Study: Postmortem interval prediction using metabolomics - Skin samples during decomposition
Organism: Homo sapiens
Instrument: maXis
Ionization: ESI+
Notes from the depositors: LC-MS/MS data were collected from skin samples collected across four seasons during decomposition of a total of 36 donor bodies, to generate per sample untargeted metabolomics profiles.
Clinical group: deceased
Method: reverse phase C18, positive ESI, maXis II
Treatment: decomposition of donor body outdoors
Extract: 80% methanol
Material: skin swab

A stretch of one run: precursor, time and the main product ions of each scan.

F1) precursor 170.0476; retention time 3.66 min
130.025 (11), 141.126 (13), 142.134 (14), 153.021 (11), 153.091 (11), 167.030 (12), 170.044 (100)

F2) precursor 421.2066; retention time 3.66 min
98.982 (100), 149.058 (8), 150.055 (9), 153.023 (14), 170.045 (38), 184.148 (13), 211.107 (17), 215.058 (7), 253.107 (15), 254.114 (7), 309.197 (7), 338.173 (8), 368.146 (7), 404.220 (6)

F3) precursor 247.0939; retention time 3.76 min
182.133 (26), 204.762 (22), 205.066 (22), 207.115 (5), 228.133 (15), 229.137 (26), 245.100 (34), 247.093 (100)

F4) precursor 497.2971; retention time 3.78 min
133.081 (10), 177.110 (9), 210.096 (4), 215.080 (8), 215.125 (100), 216.128 (12), 260.152 (5), 265.155 (6), 303.176 (10), 347.212 (8), 391.227 (7), 479.287 (28), 480.282 (7), 495.145 (5)

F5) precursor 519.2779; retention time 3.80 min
89.057 (10), 99.020 (6), 133.084 (7), 139.052 (7), 143.074 (6), 166.093 (8), 177.114 (9), 195.100 (6), 233.087 (8), 261.088 (7), 307.162 (9), 321.153 (10), 451.987 (6), 519.274 (100)

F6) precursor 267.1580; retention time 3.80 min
95.082 (8), 99.033 (21), 174.021 (12), 179.032 (14), 190.941 (15), 245.055 (21), 245.136 (13), 249.149 (25), 265.120 (12), 265.145 (14), 265.263 (14), 267.156 (100)

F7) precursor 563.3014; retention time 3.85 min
91.059 (5), 133.083 (8), 177.104 (5), 178.126 (4), 335.173 (6), 337.114 (10), 352.151 (6), 355.119 (4), 365.099 (7), 365.133 (13), 367.205 (5), 516.188 (4), 525.331 (4), 563.306 (100)

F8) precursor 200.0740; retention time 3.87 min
91.060 (50), 95.083 (35), 99.041 (24), 109.070 (57), 119.053 (36), 155.021 (100), 155.085 (39), 159.141 (32), 171.068 (29), 173.019 (24), 181.090 (35)

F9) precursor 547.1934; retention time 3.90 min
97.022 (7), 180.086 (6), 199.059 (6), 201.127 (6), 211.130 (5), 233.038 (9), 233.079 (20), 266.099 (6), 335.182 (9), 337.106 (100), 337.206 (8), 338.081 (17), 338.109 (37), 355.189 (6)

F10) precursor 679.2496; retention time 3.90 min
87.046 (4), 93.056 (4), 93.074 (4), 95.049 (4), 255.134 (4), 335.175 (4), 337.106 (52), 338.106 (8), 339.116 (6), 365.073 (8), 365.136 (100), 366.139 (26), 367.144 (4), 412.229 (6)

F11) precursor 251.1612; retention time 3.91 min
98.100 (10), 101.093 (10), 125.108 (9), 153.024 (21), 169.029 (16), 170.050 (100), 171.046 (9), 175.106 (15), 178.056 (10), 184.130 (13), 184.152 (18), 195.019 (9), 195.047 (12), 251.164 (74)

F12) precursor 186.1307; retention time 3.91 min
121.103 (11), 127.080 (11), 163.115 (20), 167.094 (9), 179.985 (8), 181.087 (14), 186.129 (100)

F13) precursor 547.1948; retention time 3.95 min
143.104 (20), 172.050 (19), 210.090 (17), 229.087 (15), 233.079 (31), 248.131 (24), 320.255 (17), 335.158 (17), 337.078 (42), 337.108 (100), 338.098 (27), 390.217 (19), 544.317 (17), 545.304 (27)

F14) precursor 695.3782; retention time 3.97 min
105.099 (5), 131.090 (4), 163.076 (4), 165.083 (4), 257.133 (5), 290.134 (4), 365.043 (4), 369.197 (4), 419.271 (4), 467.188 (4), 615.242 (5), 619.154 (4), 693.308 (4), 695.386 (100)

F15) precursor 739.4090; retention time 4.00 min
175.114 (5), 178.105 (3), 190.098 (3), 197.120 (4), 208.080 (2), 225.085 (3), 233.081 (2), 250.137 (3), 322.192 (2), 366.137 (2), 397.212 (3), 451.237 (3), 495.270 (3), 739.408 (100)

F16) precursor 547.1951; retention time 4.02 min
129.051 (11), 134.088 (8), 151.040 (8), 159.113 (8), 179.114 (9), 233.076 (27), 234.086 (14), 337.103 (100), 338.091 (25), 339.037 (11), 370.115 (9), 453.224 (8), 470.980 (8), 498.321 (10)

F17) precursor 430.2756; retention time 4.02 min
101.063 (9), 110.062 (12), 125.097 (9), 179.110 (9), 193.125 (13), 245.110 (10), 247.112 (9), 261.092 (12), 285.073 (14), 313.093 (11), 367.178 (11), 391.107 (9), 413.182 (12), 430.279 (100)

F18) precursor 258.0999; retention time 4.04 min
105.033 (100), 106.036 (23), 115.002 (16), 160.994 (32), 163.041 (25), 163.070 (84), 164.070 (37), 165.080 (20), 179.003 (43), 197.011 (41), 215.007 (36), 215.027 (60), 240.133 (35), 256.250 (13)

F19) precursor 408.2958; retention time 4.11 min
97.070 (7), 150.097 (7), 164.052 (8), 164.074 (9), 168.034 (7), 170.153 (100), 171.155 (10), 181.054 (10), 201.186 (7), 211.115 (7), 227.133 (7), 287.206 (7), 405.186 (7), 408.293 (29)

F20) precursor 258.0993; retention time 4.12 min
99.070 (15), 105.032 (18), 117.088 (19), 160.993 (35), 163.074 (91), 164.066 (26), 165.083 (15), 197.012 (58), 215.025 (100), 237.058 (14), 239.136 (18), 240.134 (31), 241.071 (15), 258.099 (52)

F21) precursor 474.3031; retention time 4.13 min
105.034 (3), 117.090 (5), 123.045 (1), 163.012 (1), 163.041 (2), 163.074 (30), 165.025 (1), 170.155 (1), 171.159 (1), 239.127 (26), 240.133 (1), 261.106 (2), 305.158 (1), 474.302 (100)

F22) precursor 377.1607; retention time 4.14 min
105.035 (28), 149.058 (16), 153.097 (11), 160.994 (39), 173.051 (15), 178.998 (17), 195.050 (17), 207.100 (14), 217.030 (10), 258.099 (100), 277.010 (11), 277.075 (17), 295.085 (58), 313.086 (14)

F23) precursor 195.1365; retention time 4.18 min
93.072 (11), 107.982 (11), 108.084 (8), 121.107 (9), 136.126 (13), 149.084 (7), 149.113 (12), 149.141 (13), 159.125 (8), 168.140 (8), 172.978 (10), 177.115 (12), 177.137 (10), 195.135 (100)

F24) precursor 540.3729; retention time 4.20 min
165.123 (4), 166.084 (4), 170.154 (100), 171.150 (19), 172.127 (3), 177.099 (4), 207.104 (3), 214.190 (6), 233.071 (4), 247.076 (4), 330.139 (4), 367.168 (3), 414.241 (5), 540.380 (37)

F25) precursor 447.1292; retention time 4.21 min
165.090 (9), 193.043 (28), 234.092 (8), 237.076 (99), 238.083 (18), 261.109 (10), 341.074 (9), 359.052 (15), 385.092 (36), 386.102 (24), 429.023 (9), 429.110 (100), 429.768 (9), 430.118 (15)

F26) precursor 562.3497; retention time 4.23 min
89.062 (69), 117.072 (58), 137.105 (69), 197.065 (64), 233.073 (69), 248.153 (66), 265.255 (67), 275.085 (81), 337.110 (100), 351.215 (75), 365.134 (59), 400.222 (57), 403.259 (58), 525.291 (57)

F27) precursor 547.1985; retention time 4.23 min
93.053 (5), 126.061 (5), 133.082 (6), 134.076 (5), 166.074 (9), 233.028 (6), 233.072 (20), 233.110 (5), 275.088 (14), 337.042 (9), 337.104 (100), 338.112 (27), 456.184 (5), 545.327 (7)

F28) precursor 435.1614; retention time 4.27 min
117.070 (5), 159.119 (5), 171.098 (8), 227.128 (9), 235.134 (11), 245.142 (24), 246.142 (10), 317.138 (12), 377.157 (15), 397.220 (5), 415.234 (9), 416.231 (13), 433.241 (7), 435.163 (100)

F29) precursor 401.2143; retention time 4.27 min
149.049 (2), 153.040 (3), 157.125 (2), 179.050 (3), 183.100 (2), 311.089 (2), 322.078 (2), 326.159 (2), 338.176 (2), 343.217 (3), 349.242 (2), 399.170 (3), 399.238 (3), 401.216 (100)

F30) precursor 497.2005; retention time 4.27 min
175.079 (8), 175.115 (8), 235.127 (8), 257.112 (8), 259.086 (12), 261.111 (100), 262.114 (9), 318.160 (8), 377.156 (9), 378.160 (9), 437.176 (16), 438.169 (10), 495.263 (9), 497.195 (61)

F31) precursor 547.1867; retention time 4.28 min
233.079 (30), 272.055 (11), 287.189 (9), 304.286 (9), 307.150 (9), 309.159 (8), 337.043 (12), 337.104 (100), 338.103 (19), 341.251 (8), 346.100 (8), 521.153 (8), 545.261 (10), 545.290 (14)

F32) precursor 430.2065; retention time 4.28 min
118.070 (13), 133.088 (15), 171.097 (14), 189.111 (26), 227.069 (12), 227.118 (49), 235.135 (34), 239.964 (14), 245.088 (20), 245.134 (100), 295.160 (23), 355.163 (13), 397.224 (16), 415.231 (93)

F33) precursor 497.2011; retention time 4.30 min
211.130 (6), 229.142 (6), 247.124 (6), 259.039 (14), 259.096 (100), 260.064 (6), 260.091 (18), 261.110 (84), 263.084 (6), 283.205 (6), 437.183 (6), 453.220 (10), 459.140 (6), 497.198 (21)

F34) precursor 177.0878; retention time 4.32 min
172.954 (6), 177.089 (100)

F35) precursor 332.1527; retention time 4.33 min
105.025 (10), 149.029 (24), 149.060 (100), 151.067 (11), 155.018 (11), 170.051 (10), 172.046 (8), 177.088 (79), 178.097 (12), 181.099 (8), 271.158 (9), 294.158 (8), 313.091 (10), 330.145 (10)

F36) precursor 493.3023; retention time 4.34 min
97.105 (23), 175.109 (23), 201.140 (25), 212.128 (27), 227.129 (59), 235.132 (41), 240.195 (22), 253.180 (23), 337.101 (100), 355.178 (37), 415.231 (31), 416.148 (22), 491.251 (46), 491.287 (45)

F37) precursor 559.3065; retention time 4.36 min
89.063 (2), 169.128 (2), 213.143 (5), 231.141 (2), 233.068 (2), 239.168 (3), 295.226 (3), 323.183 (3), 349.201 (3), 351.173 (3), 483.408 (2), 523.310 (4), 554.301 (3), 559.305 (100)

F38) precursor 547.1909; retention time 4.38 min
134.088 (4), 233.074 (13), 244.986 (4), 289.191 (4), 293.207 (5), 301.031 (4), 311.193 (4), 335.189 (6), 335.223 (4), 336.958 (6), 337.024 (6), 337.101 (100), 338.051 (6), 338.110 (22)

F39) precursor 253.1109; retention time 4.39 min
128.031 (25), 133.108 (19), 149.066 (16), 153.018 (40), 154.024 (14), 167.113 (22), 167.130 (17), 170.050 (100), 172.043 (75), 183.120 (21), 194.106 (17), 195.037 (20), 207.127 (15), 251.128 (22)

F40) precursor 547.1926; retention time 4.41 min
99.043 (4), 125.062 (5), 177.094 (5), 183.078 (5), 202.084 (6), 233.043 (4), 233.077 (10), 235.154 (6), 292.070 (5), 311.147 (5), 337.061 (13), 337.102 (100), 338.113 (15), 545.300 (5)

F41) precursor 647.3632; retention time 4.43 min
81.030 (4), 157.105 (5), 239.139 (4), 303.171 (4), 335.185 (10), 337.108 (100), 365.140 (5), 377.279 (5), 393.263 (6), 409.231 (5), 510.266 (4), 643.314 (5), 644.404 (5), 647.356 (86)

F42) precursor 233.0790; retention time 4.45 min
95.046 (80), 155.040 (78), 173.088 (100)

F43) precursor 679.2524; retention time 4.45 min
267.170 (3), 337.041 (6), 337.102 (41), 337.200 (3), 338.107 (13), 349.222 (5), 351.181 (6), 351.218 (4), 363.181 (6), 365.135 (100), 366.111 (8), 366.141 (25), 423.247 (4), 659.374 (4)

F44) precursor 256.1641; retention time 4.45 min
98.983 (100), 154.014 (12), 163.023 (16), 163.058 (33), 163.083 (35), 170.032 (10), 172.043 (12), 182.096 (11), 184.140 (10), 195.056 (11), 210.008 (17), 229.054 (15), 234.038 (11), 239.121 (23)

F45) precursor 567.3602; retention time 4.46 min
153.091 (11), 193.122 (21), 211.130 (100), 212.138 (19), 229.135 (22), 293.159 (11), 293.208 (49), 294.217 (20), 311.181 (19), 311.220 (49), 313.241 (23), 337.103 (13), 565.300 (15), 565.373 (16)

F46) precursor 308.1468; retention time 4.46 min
100.113 (41), 107.066 (16), 123.081 (16), 139.116 (16), 163.078 (14), 170.048 (100), 172.025 (16), 172.055 (16), 184.147 (22), 213.947 (17), 232.132 (17), 239.125 (14), 280.122 (55), 308.151 (18)

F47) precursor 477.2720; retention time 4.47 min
98.984 (100), 116.994 (6), 163.049 (3), 163.077 (7), 164.040 (3), 219.150 (3), 233.146 (3), 239.093 (9), 239.133 (15), 240.113 (3), 267.140 (3), 461.250 (5), 475.120 (3), 475.270 (5)

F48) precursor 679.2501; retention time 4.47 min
226.124 (4), 337.106 (91), 337.186 (4), 338.112 (14), 339.101 (6), 353.217 (5), 365.021 (8), 365.049 (8), 365.134 (100), 365.232 (8), 366.137 (31), 367.172 (6), 491.284 (5), 584.415 (5)

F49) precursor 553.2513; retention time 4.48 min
149.059 (100), 150.062 (12), 223.095 (9), 228.199 (9), 295.219 (8), 315.127 (23), 325.098 (9), 329.240 (9), 337.106 (18), 369.185 (9), 388.220 (8), 532.344 (8), 551.301 (19), 551.333 (9)

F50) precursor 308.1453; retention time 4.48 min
100.109 (42), 125.108 (26), 128.024 (24), 155.023 (42), 167.122 (31), 170.043 (100), 171.060 (51), 172.042 (61), 178.022 (32), 184.164 (62), 193.124 (55), 211.127 (26), 280.118 (82), 308.150 (55)

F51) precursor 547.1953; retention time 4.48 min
133.106 (5), 149.098 (6), 195.090 (6), 215.132 (6), 233.075 (20), 239.124 (8), 312.189 (6), 337.104 (100), 338.106 (22), 339.098 (11), 354.067 (6), 371.135 (5), 430.230 (6), 545.311 (24)

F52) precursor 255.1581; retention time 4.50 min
95.083 (25), 98.985 (100), 105.027 (28), 153.016 (27), 155.021 (32), 170.050 (34), 172.042 (29), 175.148 (31), 195.108 (25), 195.136 (69), 196.141 (27), 199.101 (26), 219.208 (33), 237.233 (32)

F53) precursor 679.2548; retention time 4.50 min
253.065 (3), 261.145 (4), 337.016 (3), 337.046 (6), 337.103 (42), 338.107 (7), 339.109 (4), 365.015 (3), 365.134 (100), 366.144 (20), 367.139 (4), 553.369 (3), 677.341 (3), 677.377 (4)

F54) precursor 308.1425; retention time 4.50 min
100.113 (29), 149.038 (36), 151.046 (28), 153.023 (42), 169.086 (25), 170.051 (58), 172.046 (24), 175.154 (26), 193.138 (30), 195.046 (32), 223.104 (26), 279.059 (32), 280.122 (100), 282.118 (24)

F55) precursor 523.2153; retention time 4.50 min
98.980 (9), 184.071 (9), 200.922 (8), 209.115 (9), 245.053 (12), 293.124 (8), 294.186 (9), 337.105 (8), 343.149 (13), 463.189 (20), 520.295 (10), 521.268 (21), 521.340 (15), 523.220 (100)

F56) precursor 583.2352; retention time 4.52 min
95.051 (19), 138.069 (11), 163.060 (11), 163.081 (14), 201.121 (25), 337.115 (25), 343.146 (11), 403.168 (13), 422.211 (10), 463.185 (12), 523.201 (28), 524.238 (10), 581.356 (23), 583.230 (100)

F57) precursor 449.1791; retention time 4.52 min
113.054 (3), 241.147 (8), 245.142 (9), 261.091 (3), 332.997 (3), 333.068 (7), 333.099 (16), 333.134 (3), 411.235 (4), 429.241 (5), 431.228 (4), 447.246 (6), 447.277 (4), 449.182 (100)

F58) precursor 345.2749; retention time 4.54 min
105.033 (7), 127.112 (3), 129.048 (3), 160.135 (3), 163.041 (4), 163.074 (37), 164.075 (13), 165.086 (3), 183.139 (3), 226.214 (100), 227.221 (25), 251.123 (4), 284.197 (4), 345.276 (41)

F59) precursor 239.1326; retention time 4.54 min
85.078 (5), 89.061 (7), 98.985 (100), 105.035 (18), 116.074 (6), 125.127 (6), 135.097 (5), 159.119 (6), 163.076 (62), 164.021 (5), 164.075 (21), 181.094 (5), 181.165 (4), 222.159 (4)

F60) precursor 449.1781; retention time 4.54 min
95.054 (8), 149.064 (26), 211.135 (11), 212.145 (7), 233.084 (13), 243.170 (9), 245.143 (8), 263.200 (8), 336.154 (8), 365.155 (8), 447.228 (11), 447.259 (18), 447.289 (9), 449.177 (100)

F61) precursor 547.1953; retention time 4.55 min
118.089 (5), 133.077 (8), 170.120 (5), 171.059 (5), 227.131 (5), 233.075 (12), 277.201 (4), 291.105 (4), 337.056 (8), 337.107 (100), 338.102 (13), 509.274 (5), 544.334 (5), 545.309 (6)

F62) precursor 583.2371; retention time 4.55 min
163.063 (12), 183.101 (9), 201.133 (9), 227.121 (10), 261.119 (10), 261.157 (21), 267.162 (17), 343.147 (14), 403.172 (9), 523.127 (10), 523.210 (13), 524.232 (11), 566.402 (10), 583.229 (100)

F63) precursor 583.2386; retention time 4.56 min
143.109 (13), 163.087 (11), 183.110 (10), 201.135 (12), 267.154 (18), 283.135 (11), 298.177 (9), 298.205 (10), 337.117 (14), 344.162 (9), 403.165 (30), 463.192 (20), 523.206 (33), 583.232 (100)

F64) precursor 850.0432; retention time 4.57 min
162.039 (6), 165.127 (6), 195.103 (5), 236.947 (8), 304.919 (6), 319.921 (8), 328.972 (7), 357.142 (10), 483.235 (6), 566.677 (7), 675.962 (8), 807.995 (100), 808.981 (19), 850.041 (40)

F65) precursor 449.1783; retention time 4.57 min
89.061 (10), 149.060 (11), 195.112 (14), 203.133 (14), 227.130 (31), 229.067 (12), 241.143 (18), 261.109 (14), 411.179 (9), 411.216 (11), 429.241 (36), 430.253 (17), 447.275 (20), 449.174 (100)

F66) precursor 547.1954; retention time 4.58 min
141.047 (4), 199.145 (5), 233.057 (7), 233.080 (15), 249.150 (4), 281.137 (4), 335.148 (5), 337.103 (100), 338.108 (17), 424.242 (5), 517.316 (4), 545.213 (4), 545.264 (4), 545.347 (5)

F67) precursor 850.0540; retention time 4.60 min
147.114 (7), 236.954 (10), 287.928 (7), 290.159 (8), 319.934 (9), 337.072 (9), 415.194 (8), 463.209 (11), 543.948 (9), 675.977 (11), 807.883 (18), 808.008 (100), 809.008 (23), 850.049 (29)

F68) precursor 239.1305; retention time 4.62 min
95.087 (6), 98.984 (48), 100.992 (4), 105.032 (14), 106.028 (4), 111.078 (4), 117.091 (22), 125.057 (4), 137.137 (4), 140.988 (4), 163.075 (100), 164.080 (15), 233.092 (5), 239.129 (5)

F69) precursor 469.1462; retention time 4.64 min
89.058 (33), 191.085 (29), 232.121 (31), 233.064 (26), 251.116 (29), 261.083 (40), 261.108 (100), 262.115 (30), 279.132 (26), 285.060 (28), 341.697 (34), 467.175 (47), 467.258 (31), 469.139 (100)

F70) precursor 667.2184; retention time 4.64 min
177.102 (16), 307.211 (11), 317.014 (9), 326.232 (54), 327.225 (14), 337.022 (9), 337.102 (84), 338.103 (20), 353.095 (100), 354.100 (11), 355.138 (11), 395.137 (11), 664.360 (14), 665.417 (10)

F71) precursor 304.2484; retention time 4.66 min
111.111 (4), 113.063 (8), 150.113 (17), 189.086 (7), 189.108 (5), 198.185 (100), 199.164 (4), 199.187 (14), 234.121 (5), 259.063 (4), 260.194 (5), 277.204 (5), 280.159 (5), 304.252 (42)

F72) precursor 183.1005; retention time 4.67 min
98.900 (21), 125.061 (15), 141.947 (18), 147.077 (9), 159.970 (14), 165.092 (37), 176.949 (23), 183.099 (100)

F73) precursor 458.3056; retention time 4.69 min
131.067 (13), 135.069 (16), 151.060 (13), 151.113 (12), 171.128 (16), 178.082 (11), 245.081 (13), 249.129 (12), 300.997 (12), 304.973 (14), 315.120 (14), 361.195 (14), 393.145 (15), 458.302 (100)

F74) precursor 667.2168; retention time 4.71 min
125.105 (4), 188.099 (4), 229.128 (5), 283.157 (4), 335.177 (7), 337.102 (100), 338.064 (5), 338.106 (30), 339.107 (9), 353.100 (100), 354.100 (18), 549.192 (4), 609.254 (7), 610.248 (4)

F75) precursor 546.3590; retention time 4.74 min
171.101 (6), 172.136 (7), 211.139 (8), 233.076 (20), 261.127 (9), 304.157 (6), 331.164 (9), 337.106 (100), 338.115 (24), 386.275 (7), 431.266 (7), 544.230 (7), 544.400 (6), 546.351 (91)

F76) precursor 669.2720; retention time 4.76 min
196.949 (9), 227.132 (11), 228.146 (8), 245.143 (11), 253.047 (9), 337.104 (10), 351.177 (9), 353.179 (8), 369.167 (12), 370.175 (15), 429.188 (9), 549.229 (18), 609.268 (15), 669.276 (100)

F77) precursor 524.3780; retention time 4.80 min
149.054 (2), 176.119 (2), 198.184 (100), 199.186 (8), 241.178 (4), 263.186 (2), 330.250 (2), 337.088 (2), 370.241 (2), 371.235 (2), 505.317 (2), 507.370 (2), 521.340 (4), 524.376 (56)

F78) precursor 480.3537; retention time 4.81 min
95.085 (16), 135.109 (17), 143.109 (15), 163.108 (17), 198.187 (100), 199.165 (16), 227.062 (18), 233.072 (21), 242.209 (17), 247.133 (18), 318.166 (15), 326.199 (17), 345.096 (19), 357.283 (15)

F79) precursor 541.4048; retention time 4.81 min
147.086 (9), 163.120 (10), 198.185 (100), 199.188 (23), 241.177 (16), 333.166 (8), 370.192 (8), 507.288 (8), 521.319 (9), 524.376 (59), 525.338 (14), 525.388 (26), 526.377 (12), 539.340 (9)

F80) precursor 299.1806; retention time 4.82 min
88.077 (6), 101.939 (7), 137.075 (9), 169.105 (6), 178.130 (9), 191.110 (8), 233.062 (7), 237.186 (7), 257.239 (8), 258.252 (7), 279.124 (7), 280.198 (7), 289.135 (6), 299.184 (100)

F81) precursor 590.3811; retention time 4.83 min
111.122 (4), 135.119 (4), 221.114 (6), 227.124 (7), 288.165 (5), 300.991 (4), 334.265 (4), 337.073 (7), 337.107 (9), 353.073 (5), 353.100 (4), 379.243 (4), 588.335 (5), 590.388 (100)

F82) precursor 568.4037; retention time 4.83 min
117.090 (10), 198.157 (13), 198.184 (100), 199.186 (20), 241.142 (14), 241.181 (24), 242.187 (11), 313.163 (10), 321.209 (15), 367.178 (11), 509.147 (11), 565.318 (15), 566.350 (10), 568.403 (78)

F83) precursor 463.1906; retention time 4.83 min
193.040 (7), 193.085 (7), 195.147 (7), 227.105 (9), 235.121 (11), 255.151 (7), 333.200 (7), 347.123 (9), 348.104 (13), 425.243 (7), 443.268 (7), 460.765 (7), 461.228 (13), 463.194 (100)

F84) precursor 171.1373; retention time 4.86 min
84.958 (9), 97.096 (11), 154.095 (11), 171.136 (100)

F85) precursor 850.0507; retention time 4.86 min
99.083 (14), 359.960 (13), 451.964 (15), 523.922 (14), 523.958 (19), 543.905 (13), 543.943 (22), 544.944 (13), 563.969 (12), 675.976 (18), 807.871 (18), 808.001 (100), 809.011 (18), 850.051 (39)

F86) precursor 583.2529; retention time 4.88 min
105.039 (5), 163.084 (6), 227.113 (8), 241.171 (13), 242.190 (6), 249.182 (8), 267.166 (13), 269.133 (8), 335.214 (7), 337.100 (100), 338.102 (23), 339.230 (7), 365.138 (7), 581.386 (5)

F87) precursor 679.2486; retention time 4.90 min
238.088 (3), 273.129 (3), 285.152 (4), 337.103 (59), 338.095 (12), 339.106 (5), 365.059 (6), 365.136 (100), 366.142 (20), 385.227 (4), 386.206 (3), 433.262 (3), 677.371 (7), 677.421 (8)

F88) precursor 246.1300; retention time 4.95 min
131.050 (15), 163.009 (10), 171.137 (100), 173.080 (12), 175.065 (13), 193.018 (14), 207.054 (39), 215.025 (11), 229.132 (10), 233.003 (9), 233.065 (31), 233.085 (16), 234.073 (12), 246.130 (55)

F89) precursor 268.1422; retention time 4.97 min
123.038 (10), 152.049 (13), 171.135 (100), 172.138 (12), 179.093 (13), 183.085 (11), 189.041 (13), 205.096 (9), 207.007 (15), 207.057 (39), 208.062 (11), 233.067 (20), 251.053 (16), 251.083 (18)

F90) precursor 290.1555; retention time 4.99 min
88.071 (16), 159.094 (14), 171.140 (100), 172.138 (40), 174.055 (17), 189.046 (21), 207.023 (16), 207.058 (29), 227.104 (23), 233.070 (73), 234.068 (17), 243.107 (20), 251.043 (28), 277.084 (49)

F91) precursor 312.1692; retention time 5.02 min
83.086 (26), 99.043 (26), 149.061 (100), 153.048 (40), 171.139 (98), 174.073 (33), 183.133 (24), 207.057 (40), 224.113 (30), 233.074 (23), 251.068 (24), 277.225 (23), 284.028 (26), 312.168 (53)
